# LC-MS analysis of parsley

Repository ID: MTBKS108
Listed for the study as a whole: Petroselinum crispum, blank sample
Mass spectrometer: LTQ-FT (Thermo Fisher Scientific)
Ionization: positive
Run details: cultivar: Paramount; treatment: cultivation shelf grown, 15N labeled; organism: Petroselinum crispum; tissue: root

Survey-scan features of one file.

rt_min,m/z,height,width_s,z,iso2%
58.02,743.233,4.3e4,36,1,-
58.02,453.139,3.8e4,14,1,-
58.05,742.264,5.9e4,36,-,-
58.17,614.291,3.0e4,33,-,-
58.23,614.298,3.0e4,28,-,-
58.23,552.870,2.6e4,28,-,-
58.26,1103.375,3.4e4,13,1,13
58.26,805.283,3.2e4,17,1,9
58.33,859.265,1.1e5,15,1,12
58.33,605.265,4.7e4,22,1,-
58.39,777.303,3.1e4,17,1,-
58.48,744.275,1.1e5,16,-,-
58.48,599.254,4.9e4,16,1,-
58.48,614.307,2.6e4,26,-,-
58.51,614.318,2.7e4,9,-,-
58.51,691.092,2.6e4,29,-,-
58.60,803.257,3.1e4,20,1,9
58.60,614.287,2.7e4,13,-,-
58.60,691.075,2.6e4,17,-,-
58.66,787.294,3.9e4,15,1,-
58.72,744.263,5.7e4,23,-,-
58.89,369.240,6.2e4,12,1,-
58.89,601.270,3.3e4,16,1,-
59.07,614.311,2.6e4,22,-,-
59.13,569.244,1.1e5,19,1,6
59.13,614.315,2.7e4,5,-,-
59.15,552.893,2.6e4,14,-,-
59.21,567.228,2.7e4,21,1,24
59.24,614.327,3.2e4,12,-,-
59.24,552.898,2.7e4,7,-,-
59.24,691.116,2.7e4,14,-,-
59.27,627.249,6.2e4,14,1,-
59.33,801.274,7.2e4,16,1,-
59.33,787.312,3.0e4,13,1,-
59.36,439.245,5.3e4,15,1,-
59.36,614.297,2.6e4,15,-,-
59.42,584.242,3.2e4,39,-,-
59.42,570.247,2.8e4,18,-,-
59.42,1035.320,2.7e4,19,1,-
59.42,183.086,2.6e4,62,-,-
59.48,651.286,3.9e4,13,1,-
59.48,614.277,2.7e4,13,-,-
59.51,614.286,2.8e4,25,-,-
59.61,479.191,3.0e4,16,1,-
59.64,631.280,2.8e4,17,1,-
59.86,786.297,3.4e4,16,-,-
59.89,617.265,4.1e4,24,1,-
59.93,745.271,6.6e4,16,1,8
59.93,614.282,2.8e4,6,-,-
60.02,403.310,9.0e4,13,1,-
60.08,552.888,2.8e4,10,-,-
60.11,614.316,3.4e4,10,-,-
60.11,552.878,2.7e4,25,-,-
60.14,802.293,4.3e4,16,-,-
60.16,614.332,3.3e4,6,-,-
60.16,436.233,3.0e4,13,-,-
60.16,552.901,2.9e4,10,-,-
60.19,691.086,3.1e4,48,-,-
60.22,409.248,8.2e4,14,1,-
60.22,614.298,3.6e4,9,-,-
60.22,771.305,3.4e4,16,-,-
60.22,552.870,3.0e4,11,-,-
60.29,401.235,6.1e4,14,1,-
60.29,584.242,3.1e4,16,-,-
60.29,566.231,2.5e4,16,1,-
60.32,279.208,6.5e4,14,1,-
60.32,640.281,3.4e4,13,-,-
60.35,691.106,2.5e4,15,-,-
60.37,614.319,2.9e4,15,-,-
60.37,601.270,2.6e4,14,1,-
60.43,570.262,3.6e4,15,-,-
60.49,629.265,6.1e4,15,1,5
60.49,599.254,4.2e4,28,1,-
60.53,973.501,3.7e4,16,1,16
60.66,1034.323,4.4e4,18,-,-
60.66,614.306,2.9e4,54,-,-
60.72,791.317,4.4e4,18,1,11
60.72,786.297,2.7e4,16,-,-
60.75,800.277,3.9e4,24,-,-
61.00,802.292,4.3e4,14,-,-
61.03,567.228,4.9e4,27,-,-
61.17,599.254,7.9e4,25,1,5
61.31,801.274,9.7e4,24,1,-
61.40,614.278,2.7e4,10,-,-
61.43,729.276,4.4e4,15,1,-
61.43,614.271,3.3e4,7,-,-
61.43,685.268,2.9e4,15,1,-
61.43,552.850,2.9e4,12,-,-
61.43,691.058,2.8e4,10,-,-
61.45,745.271,3.3e4,23,1,-
61.48,454.257,5.8e4,17,1,20
61.51,552.871,2.9e4,8,-,-
61.53,730.300,4.0e4,19,-,-
61.58,640.268,9.4e4,15,1,5
61.58,281.224,3.5e4,10,-,-
61.58,552.864,3.0e4,12,-,-
61.68,567.228,6.9e4,19,-,-
61.71,786.297,3.9e4,16,-,-
61.73,673.291,6.6e4,14,1,-
61.73,614.297,2.8e4,14,-,-
61.76,614.308,3.3e4,18,-,-
61.76,691.092,2.7e4,16,-,-
62.01,113.851,5.5e4,7,-,-
62.01,643.283,3.5e4,14,-,-
62.03,899.489,8.4e4,14,1,-
62.03,789.822,7.9e4,8,-,-
62.03,317.169,4.6e4,11,-,-
62.03,241.158,3.6e4,16,-,-
62.06,407.233,1.1e5,11,-,-
62.06,569.092,8.6e4,7,-,-
62.06,614.341,7.9e4,6,-,-
62.06,573.256,5.7e4,7,-,-
62.08,502.607,9.3e4,13,-,-
62.08,569.095,6.7e4,10,1,-
62.08,1126.777,5.8e4,20,-,-
62.08,220.711,3.5e4,7,-,-
62.08,569.049,3.0e4,16,-,-
62.11,475.205,1.0e5,15,-,-
62.11,569.300,6.9e4,19,1,-
62.11,516.233,6.8e4,16,-,-
62.11,569.140,6.6e4,15,-,-
62.11,960.961,5.8e4,17,-,-
62.11,368.590,5.4e4,17,-,-
62.11,569.136,5.0e4,16,-,-
62.11,569.148,4.7e4,16,-,-
62.11,552.230,4.3e4,10,-,-
62.11,273.129,4.1e4,16,-,-
62.11,569.075,3.9e4,9,3,-
62.11,501.014,3.7e4,9,-,-
62.11,569.351,3.4e4,16,-,-
62.11,571.263,3.1e4,17,-,-
62.11,569.419,2.9e4,16,-,-
62.13,317.170,1.0e5,12,-,-
62.13,421.194,9.8e4,12,-,-
62.13,450.505,8.1e4,16,-,-
62.13,564.719,8.0e4,15,-,-
62.13,1135.492,7.5e4,10,-,-
62.13,957.127,5.7e4,17,-,-
62.13,517.346,5.5e4,15,-,-
62.13,550.237,5.4e4,10,-,-
62.13,451.070,5.3e4,17,-,-
62.13,611.606,4.8e4,16,-,-
62.13,448.261,4.7e4,19,-,-
62.13,747.866,4.5e4,15,-,-
62.13,516.727,4.1e4,16,-,-
62.13,569.038,4.0e4,7,3,-
62.13,327.428,3.2e4,17,-,-
62.13,560.177,2.7e4,17,-,-
62.13,551.220,2.5e4,16,-,-
62.15,460.729,1.1e5,13,-,-
62.15,493.216,1.0e5,13,-,-
62.15,751.772,1.0e5,16,-,-
62.15,845.077,9.9e4,15,-,-
62.15,482.102,9.8e4,16,-,-
62.15,841.126,9.0e4,13,-,-
62.15,560.759,8.5e4,16,-,-
62.15,840.144,8.2e4,15,-,-
62.15,963.534,7.4e4,13,-,-
62.15,522.226,7.2e4,12,-,-
62.15,571.655,7.2e4,15,-,-
62.15,566.851,6.6e4,15,-,-
62.15,423.264,6.3e4,10,-,-
62.15,561.634,6.3e4,16,-,-
62.15,587.256,6.2e4,13,-,-
62.15,327.447,5.8e4,12,-,-
62.15,559.887,5.1e4,16,-,-
62.15,514.756,4.8e4,12,-,-
62.15,609.534,4.8e4,17,-,-
62.15,749.423,4.8e4,17,-,-
62.15,842.110,4.7e4,16,-,-
62.15,837.213,4.5e4,16,-,-
62.15,482.748,4.4e4,13,-,-
62.15,449.380,4.3e4,12,-,-
62.15,327.432,4.3e4,9,-,-
62.15,277.093,4.1e4,13,-,-
62.15,567.222,3.5e4,14,-,-
62.15,568.976,3.4e4,6,2,-
62.15,568.943,3.4e4,13,-,-
62.15,570.290,3.4e4,16,-,-
62.15,562.659,2.9e4,16,-,-
62.15,560.614,2.8e4,10,-,-
62.15,327.441,2.7e4,19,-,-
62.18,368.586,1.2e5,12,-,-
62.18,520.715,1.1e5,15,2,-
62.18,263.214,1.1e5,13,-,-
62.18,483.072,1.1e5,13,-,-
62.18,567.230,1.1e5,17,-,-
62.18,1348.917,1.1e5,9,-,-
62.18,1353.995,1.1e5,13,-,-
62.18,483.722,1.0e5,16,-,-
62.18,966.121,9.9e4,16,-,-
62.18,480.492,9.6e4,15,-,-
62.18,479.851,9.6e4,13,-,-
62.18,394.919,9.4e4,16,-,-
62.18,671.965,9.3e4,16,-,-
62.18,1343.882,9.3e4,15,-,-
62.18,559.451,9.2e4,15,-,-
62.18,520.338,8.7e4,15,-,-
62.18,1118.871,8.1e4,13,-,-
62.18,1129.405,7.9e4,16,-,-
